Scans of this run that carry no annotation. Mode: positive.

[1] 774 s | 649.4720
649.467 57
647.454 100
646.484 3
590.449 3
589.442 6
538.344 2
537.341 6
536.328 7
535.328 13
477.322 7
475.308 3
425.212 4
424.197 3
423.201 7
405.190 3
390.247 3
365.193 3
363.178 2
311.069 3
305.171 3
214.083 2
213.076 12
211.063 4
195.068 5
193.049 2
177.056 3
167.069 2
149.061 4

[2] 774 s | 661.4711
661.471 100
659.545 20
659.481 25
658.621 8
658.541 24
658.507 12
621.510 6
603.453 6
563.521 6
549.343 14
507.328 7
489.323 12
477.313 15
462.392 7
437.215 14
393.319 9
392.318 9
381.225 8
377.191 11
326.160 13
309.150 7
308.147 9
270.111 9
269.103 42
262.142 6
251.091 19
247.049 10
234.104 6
233.080 8
223.103 12
189.092 8
187.074 7
147.079 6
131.082 5
125.932 6
115.060 6

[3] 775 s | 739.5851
737.504 16
684.520 77
682.503 11
665.508 14
632.416 23
631.406 15
630.405 21
572.392 47
570.381 9
553.373 21
550.408 24
518.276 9
493.359 15
460.272 18
458.259 12
438.285 13
382.230 14
381.230 46
326.162 10
308.150 55
306.136 15
305.174 13
290.140 16
288.122 18
270.106 16
269.103 100
262.142 12
260.132 9
251.092 62
234.152 10
233.079 16
223.096 12
216.139 15
205.086 23
187.077 11
146.119 9

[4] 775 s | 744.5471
744.539 100
742.522 17
688.484 18
687.481 45
685.520 9
684.517 20
635.376 14
633.416 4
632.414 8
630.398 4
627.460 12
576.358 10
575.357 27
573.395 7
572.392 14
516.338 4
515.335 15
463.230 7
460.269 5
403.209 7
308.150 16
305.175 5
290.139 5
270.105 8
269.104 84
252.096 11
251.093 99
244.133 5
233.081 43
223.097 18
215.070 7
205.086 34
189.092 10
187.076 18
177.091 5
159.081 4

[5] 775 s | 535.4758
535.470 100
533.482 1
533.443 1
532.478 1
318.800 1
283.280 1
282.275 1
269.256 1
131.087 1

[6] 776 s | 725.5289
723.515 10
723.482 11
722.517 13
575.432 9
515.379 9
512.357 10
474.417 9
438.278 11
420.285 8
381.230 18
340.212 11
326.165 13
311.123 9
309.149 13
308.149 45
294.132 12
293.175 10
290.135 9
280.153 9
270.103 18
269.103 100
262.147 8
251.091 53
244.136 8
236.144 9
234.156 9
233.080 30
223.098 10
215.068 19
208.130 8
205.085 8
187.078 18
177.093 10
161.101 9
128.109 9
122.095 9

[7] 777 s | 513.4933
511.429 7
511.250 9
497.477 7
495.473 18
479.466 8
478.465 16
477.463 100
463.450 11
460.455 7
459.455 33
453.435 8
446.436 7
445.435 19
433.440 8
429.437 7
428.432 29
427.427 55
401.416 17
357.342 8
349.345 12
348.330 9
345.353 9
331.341 8
317.320 9
223.201 8
177.158 10
149.132 8
135.116 14
123.114 9
121.100 27
119.082 8
111.078 10
109.101 20
107.106 11
107.084 15
95.084 11

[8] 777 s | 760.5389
758.570 73
758.526 32
758.213 47
757.634 31
757.562 100
757.024 37
650.460 31
648.415 35
646.440 21
548.392 21
545.367 22
538.331 29
515.382 20
504.118 22
503.106 26
494.340 21
473.300 21
418.251 20
415.035 21
364.170 23
362.203 32
359.029 34
355.062 20
347.158 21
346.158 28
334.133 25
318.164 25
299.064 33
261.138 24
151.038 20
149.044 22
148.068 21
146.115 33
137.111 20
136.111 22
110.107 19

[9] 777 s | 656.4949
654.630 22
654.537 32
653.257 23
601.451 29
595.508 17
579.464 16
552.854 17
549.337 49
545.370 14
544.360 34
478.320 17
477.312 14
467.333 27
440.348 24
437.213 41
432.246 18
392.311 21
378.268 14
377.185 35
374.222 18
355.210 14
337.199 30
268.195 15
259.131 25
228.070 21
227.061 100
226.074 13
225.075 100
207.066 33
198.082 15
197.081 43
179.084 25
165.087 13
164.150 17
140.105 20
122.097 26

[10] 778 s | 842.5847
784.559 3
783.554 9
782.550 20
731.444 3
730.443 6
723.535 3
722.530 4
671.429 4
670.426 9
610.402 4
587.356 3
567.249 7
566.245 30
565.243 100
564.236 3
558.295 3
523.260 2
522.254 7
521.253 18
505.245 7
504.244 28
503.242 72
491.206 4
365.177 2
364.174 8
347.167 8
346.163 29
328.153 8
319.170 3
318.169 11
310.143 2
301.157 3
300.158 10
282.145 4
272.161 4
254.153 3

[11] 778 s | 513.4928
511.362 8
511.261 8
511.206 8
510.324 7
497.488 8
496.483 15
495.471 24
479.471 11
478.469 48
477.463 88
460.459 24
459.451 54
446.446 8
445.439 37
433.436 10
429.433 10
428.432 29
427.426 100
421.402 19
402.411 9
401.412 11
363.352 10
357.359 9
347.321 9
331.331 9
261.254 9
149.131 13
135.116 16
133.105 11
121.100 25
111.117 11
111.079 12
109.100 20
107.084 19
97.103 13
95.085 22

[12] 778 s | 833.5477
833.536 100
831.586 65
831.417 6
830.577 53
829.576 19
774.571 8
774.523 6
773.523 6
770.546 6
760.565 7
719.465 6
718.453 6
682.112 5
648.449 8
588.428 6
546.350 5
476.294 13
364.183 17
352.160 6
346.162 19
337.128 7
334.169 5
319.189 7
318.166 6
296.123 10
295.117 39
288.157 8
278.106 10
277.104 37
273.147 6
267.089 6
259.096 16
249.111 23
231.100 6
215.099 7
213.086 6

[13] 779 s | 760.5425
758.564 48
758.220 31
757.640 32
757.564 100
757.027 81
756.527 46
650.462 26
649.415 24
648.408 61
645.424 27
549.380 46
548.393 52
538.327 23
505.102 25
503.106 27
474.322 29
453.031 23
419.278 34
415.029 44
380.250 24
365.175 27
364.177 29
359.028 28
346.161 61
319.255 27
318.170 35
300.152 25
300.060 29
239.101 39
237.148 28
225.071 26
149.044 31
147.066 32
146.118 32
124.085 30
122.093 45

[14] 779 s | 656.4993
654.493 9
654.446 8
653.575 9
653.467 6
652.511 6
639.472 11
601.434 16
579.459 10
549.338 90
546.485 6
546.378 19
545.360 9
544.356 17
489.317 17
468.337 19
467.335 43
440.333 7
437.211 37
434.240 9
432.230 10
377.192 11
355.207 8
337.205 14
265.061 8
238.814 6
227.061 24
226.078 17
225.075 100
207.063 24
197.079 34
179.069 23
165.093 8
153.096 6
151.076 10
137.092 8
124.970 6

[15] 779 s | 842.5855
842.576 100
839.611 1
784.563 2
783.558 6
782.553 11
731.452 2
730.448 4
723.532 1
722.530 3
671.432 3
670.429 5
610.406 2
587.357 2
567.247 2
566.246 11
565.244 24
558.306 1
522.260 2
521.255 6
505.251 2
504.246 8
503.245 17
498.284 1
364.175 4
347.169 4
346.166 22
329.159 1
328.155 4
319.172 1
318.172 7
301.162 1
300.159 8
282.149 3
273.155 1
272.165 2
254.153 2

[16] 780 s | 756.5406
756.533 100
754.719 7
754.607 30
754.519 8
754.042 6
753.581 19
752.640 9
737.436 6
642.459 6
624.433 5
510.282 6
476.301 8
415.030 6
364.175 8
360.026 7
359.030 7
355.076 5
347.169 5
346.163 11
341.016 13
320.153 5
308.141 4
307.072 10
300.062 9
299.068 9
289.072 6
269.107 8
256.145 6
239.094 10
225.079 7
175.105 5
173.149 8
146.120 12
122.097 17
118.124 10
118.086 5

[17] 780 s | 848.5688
848.566 36
846.578 26
845.570 57
844.704 9
844.565 100
843.559 8
788.530 8
787.527 13
785.547 8
784.565 15
783.563 8
733.464 9
568.262 9
567.251 20
566.245 49
565.243 51
523.262 13
522.253 24
521.251 11
506.253 8
505.247 20
504.247 32
503.242 39
493.210 10
371.102 19
355.070 9
348.169 15
329.152 9
305.151 8
305.105 11
302.153 12
299.072 8
293.103 7
291.121 8
236.167 8
128.105 9

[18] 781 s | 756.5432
756.538 100
754.756 3
754.611 8
754.032 4
753.642 4
753.557 5
752.593 3
752.515 2
752.338 2
711.374 2
697.519 5
696.522 5
644.419 5
584.377 5
563.119 3
516.392 3
503.107 4
490.380 3
415.039 3
364.178 3
346.169 4
325.094 3
321.151 5
320.153 18
320.107 2
318.182 3
302.135 4
274.141 3
266.105 2
265.107 3
246.193 2
225.082 3
146.117 3
122.096 11
118.125 6
107.073 4

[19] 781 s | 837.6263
837.617 19
835.566 19
834.564 15
833.542 10
783.568 19
782.556 48
761.597 7
760.565 10
730.450 16
722.540 7
671.447 12
670.429 18
649.501 8
648.437 9
610.404 15
565.245 46
536.331 8
503.245 49
501.309 8
498.278 10
476.300 14
365.185 8
364.174 33
347.170 18
346.166 100
328.157 10
318.172 36
310.140 7
301.158 7
300.159 42
291.158 7
282.147 7
277.105 13
272.165 19
259.100 7
216.097 6

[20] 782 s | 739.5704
739.562 100
737.500 20
735.544 14
699.443 21
698.444 18
684.513 22
682.507 16
632.414 25
630.397 16
628.446 12
627.428 20
579.456 14
576.430 26
575.506 16
575.432 89
572.388 22
570.378 20
553.379 25
487.308 16
486.351 23
474.193 23
467.337 34
441.245 18
401.268 15
392.279 14
391.285 48
355.218 16
308.149 41
262.141 15
251.096 40
243.087 12
234.150 22
233.080 12
225.076 36
207.065 19
133.068 12

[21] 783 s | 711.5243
711.515 100
709.584 8
709.504 17
708.613 4
708.498 6
707.614 6
707.470 4
599.389 4
467.329 6
406.404 6
393.271 4
375.246 7
265.106 5
264.112 30
225.075 10
207.069 7
56.969 6

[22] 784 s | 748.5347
748.534 100
746.538 7
745.544 14
744.538 7
710.381 6
709.378 8
690.520 5
689.516 16
688.508 31
687.474 9
674.548 7
667.542 9
666.535 8
576.394 9
562.413 21
554.403 6
450.291 15
442.276 6
424.266 6
379.286 5
338.161 10
320.151 35
312.225 7
302.140 14
274.144 11
269.099 7
256.134 9
251.091 38
233.081 11
228.140 5
228.088 7
210.077 6
207.099 6
205.087 16
187.077 5
146.119 6

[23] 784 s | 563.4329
563.429 100
561.509 8
561.397 15
560.385 7
548.536 6
451.311 7
370.275 6
311.311 5
310.310 8
299.310 7
282.280 14
281.299 4
264.261 4
262.278 6
243.216 6
113.045 6
55.922 6

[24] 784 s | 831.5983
831.596 100
829.598 59
828.622 21
827.616 15
802.753 9
719.478 11
713.502 7
661.460 17
629.436 8
607.357 9
563.465 7
562.409 7
554.315 9
551.290 6
479.324 8
450.283 8
389.253 8
345.211 7
339.161 9
335.156 9
307.086 7
302.143 11
296.125 8
295.121 22
293.141 7
292.152 7
279.160 10
277.109 18
274.147 13
259.112 8
256.136 23
250.146 8
249.108 11
199.122 7
194.119 14
146.119 7

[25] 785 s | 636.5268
636.524 15
634.513 8
634.468 13
634.427 16
633.426 9
597.509 8
507.435 7
468.341 7
467.338 22
394.261 10
392.244 7
360.199 10
356.215 13
355.212 28
338.195 8
337.200 11
283.138 8
282.136 28
266.124 8
265.126 15
264.123 65
244.094 9
243.086 36
236.131 9
226.077 18
225.077 100
207.065 37
192.138 12
190.120 10
189.053 13
187.150 8
179.070 35
165.128 7
161.059 11
151.076 9
150.090 7

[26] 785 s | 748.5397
748.529 100
745.542 11
744.540 7
711.392 10
689.516 21
688.512 52
687.474 9
666.530 14
576.387 19
562.416 19
555.400 12
554.410 10
475.299 7
464.258 13
463.231 7
450.282 15
442.279 11
424.273 12
338.161 10
320.150 71
312.213 7
312.144 10
302.140 20
292.157 8
274.145 13
269.101 8
256.135 18
251.094 20
246.151 14
233.082 19
228.140 12
228.088 12
223.096 9
205.087 10
200.092 10
182.082 9

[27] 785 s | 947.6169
947.607 100
945.649 34
945.573 6
944.647 55
944.498 7
943.655 9
942.654 6
934.559 7
889.617 10
888.602 10
887.580 22
884.619 11
831.514 7
830.565 7
757.544 8
756.538 7
673.241 8
641.212 6
607.236 7
565.279 8
489.250 6
433.183 8
415.170 7
396.126 7
377.121 24
359.113 10
349.142 7
337.129 13
332.124 9
331.118 11
322.149 7
293.169 10
291.128 10
217.105 20
146.121 12
142.088 7

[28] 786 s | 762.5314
760.757 11
760.532 16
759.543 37
759.228 7
758.545 100
702.522 9
701.494 16
698.527 8
681.542 7
650.405 10
646.420 13
590.374 8
589.364 7
586.402 12
529.343 9
500.388 10
490.332 7
479.276 8
362.155 6
346.163 7
325.125 6
322.157 11
321.160 8
279.079 7
266.107 23
265.109 29
260.127 7
257.140 7
225.074 7
223.084 7
220.109 7
219.103 19
213.043 10
201.089 10
191.103 11
122.096 7

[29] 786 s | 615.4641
615.458 100
613.509 18
613.438 12
613.346 6
612.541 4
612.302 3
574.497 4
453.504 5
433.289 3
359.181 3
333.239 21
306.212 5
305.214 9
182.112 5
162.106 5
159.115 7
145.103 5
122.092 4

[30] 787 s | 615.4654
615.459 100
613.510 16
613.434 7
613.346 6
612.546 4
612.504 4
612.419 3
597.451 3
583.440 4
479.408 3
467.363 5
433.290 4
409.297 4
359.102 3
347.208 4
334.246 7
333.241 16
331.221 5
306.210 4
305.212 5
288.108 3
264.270 3
175.150 3
149.039 5
137.058 4
136.116 4
135.113 2
128.113 3
122.101 3

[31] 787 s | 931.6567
931.647 100
929.633 87
928.617 42
927.674 8
872.635 15
871.623 16
870.616 12
869.611 21
756.513 8
693.283 6
609.268 7
567.205 9
563.361 9
461.311 9
391.193 12
390.190 12
384.202 7
372.179 12
370.208 10
362.182 7
359.281 7
344.179 9
341.122 9
326.183 14
325.121 8
324.115 8
323.113 29
321.188 6
305.099 9
277.166 7
217.116 8
193.083 8
179.068 10
155.163 8
153.111 7
122.091 7

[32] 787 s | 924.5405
924.527 38
922.534 68
921.527 100
920.662 7
869.616 17
868.598 7
756.530 9
646.226 21
645.224 42
644.231 35
643.229 63
642.349 6
642.221 15
627.221 18
626.224 18
625.223 34
611.203 7
606.251 6
595.196 6
594.202 6
593.241 6
586.214 8
585.219 10
584.206 13
583.210 21
582.206 9
566.208 7
565.202 6
555.200 6
537.200 7
520.230 8
519.227 6
391.200 7
390.189 12
372.178 6
326.173 6

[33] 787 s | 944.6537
944.640 100
942.640 58
941.642 50
889.597 25
887.664 23
887.574 15
884.592 21
881.617 20
832.528 19
827.531 22
771.483 18
756.536 18
667.292 24
661.450 16
650.265 16
649.262 18
615.186 20
608.257 16
433.195 18
395.132 22
392.177 22
377.121 52
350.129 24
349.142 17
341.095 18
337.132 23
331.120 23
322.218 15
319.119 21
303.123 16
296.093 20
288.140 16
203.072 16
157.119 16
146.114 18
122.097 23

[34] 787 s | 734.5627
732.672 11
732.653 9
732.556 10
732.491 11
731.500 15
731.381 10
622.017 9
575.425 45
563.408 9
562.410 29
500.399 12
479.358 13
451.285 8
450.281 21
432.273 9
407.317 8
362.156 9
345.191 12
338.161 30
321.152 19
320.148 100
302.140 22
298.191 9
292.153 21
284.133 15
274.142 19
257.135 11
256.132 29
246.145 28
229.127 21
228.140 19
187.078 8
165.095 10
159.127 9
146.115 12
104.976 8

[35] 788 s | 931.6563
931.645 100
929.643 50
928.680 22
928.612 34
927.696 13
927.654 10
927.554 7
872.628 10
871.619 12
870.609 17
869.636 24
699.478 8
693.286 11
608.259 11
591.261 12
549.238 15
504.246 8
503.250 9
432.200 8
391.196 10
390.194 12
373.178 8
372.180 15
355.171 9
344.185 13
341.122 8
326.172 8
324.130 10
323.112 42
321.180 9
305.156 8
305.102 22
295.120 8
287.091 11
278.106 7
277.106 13

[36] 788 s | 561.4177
561.411 100
559.478 13
559.378 24
559.091 5
558.490 8
450.282 9
449.285 9
398.856 8
337.217 6
337.159 20
310.304 7
282.278 10
269.225 6
177.163 6

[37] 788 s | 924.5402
924.529 36
922.529 69
922.004 8
921.636 13
921.529 89
920.560 7
647.239 7
646.233 18
645.229 40
644.231 32
643.230 100
642.219 19
628.217 20
627.225 16
626.220 34
625.222 58
624.218 6
611.209 10
595.193 6
593.186 16
587.829 6
587.199 6
586.225 9
585.207 15
584.210 6
583.204 21
582.208 6
570.194 6
565.199 6
537.208 8
513.177 6
390.195 13
372.183 6
354.178 10
344.182 6
326.172 7

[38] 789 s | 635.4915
635.486 100
633.596 3
633.508 4
633.434 14
632.439 5
632.384 2
618.620 3
593.443 6
589.569 2
544.314 3
529.416 2
508.456 2
504.382 3
467.337 4
392.235 2
355.209 4
354.235 5
353.230 19
343.213 2
311.188 5
295.187 4
282.130 2
264.267 5
264.121 2
250.255 3
250.181 3
243.091 5
225.076 11
217.176 2
207.066 3
193.147 2
179.073 2
163.111 2
140.104 4
122.096 2
111.120 3

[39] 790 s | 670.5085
670.500 100
668.680 6
668.638 9
668.578 6
667.671 7
667.537 6
667.490 12
666.575 8
631.389 9
630.372 10
629.366 20
613.472 7
612.540 7
612.467 7
569.441 6
559.374 11
558.511 5
558.375 33
497.375 11
446.252 16
429.244 8
427.292 7
409.288 8
393.221 9
392.219 11
360.208 5
353.275 6
337.233 21
265.179 7
259.172 6
193.120 9
178.098 5
177.089 24
167.105 7
136.109 7
128.112 7

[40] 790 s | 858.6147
858.608 90
856.709 24
856.599 35
803.558 23
802.546 44
801.542 68
770.980 30
749.433 20
746.491 20
745.486 40
690.414 20
689.418 30
504.233 25
445.245 19
407.228 29
402.227 28
371.156 20
362.159 27
351.112 32
311.113 32
309.103 20
305.101 42
303.123 28
268.037 23
263.086 40
247.833 29
247.089 26
219.107 24
128.111 47
124.087 46
123.087 20
122.096 100

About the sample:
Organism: Cyanobacteria
Mass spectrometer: maXis
Preparation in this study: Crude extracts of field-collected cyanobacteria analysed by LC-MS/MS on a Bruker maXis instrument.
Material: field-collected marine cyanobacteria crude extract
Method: maXis LC-MS/MS
Dataset: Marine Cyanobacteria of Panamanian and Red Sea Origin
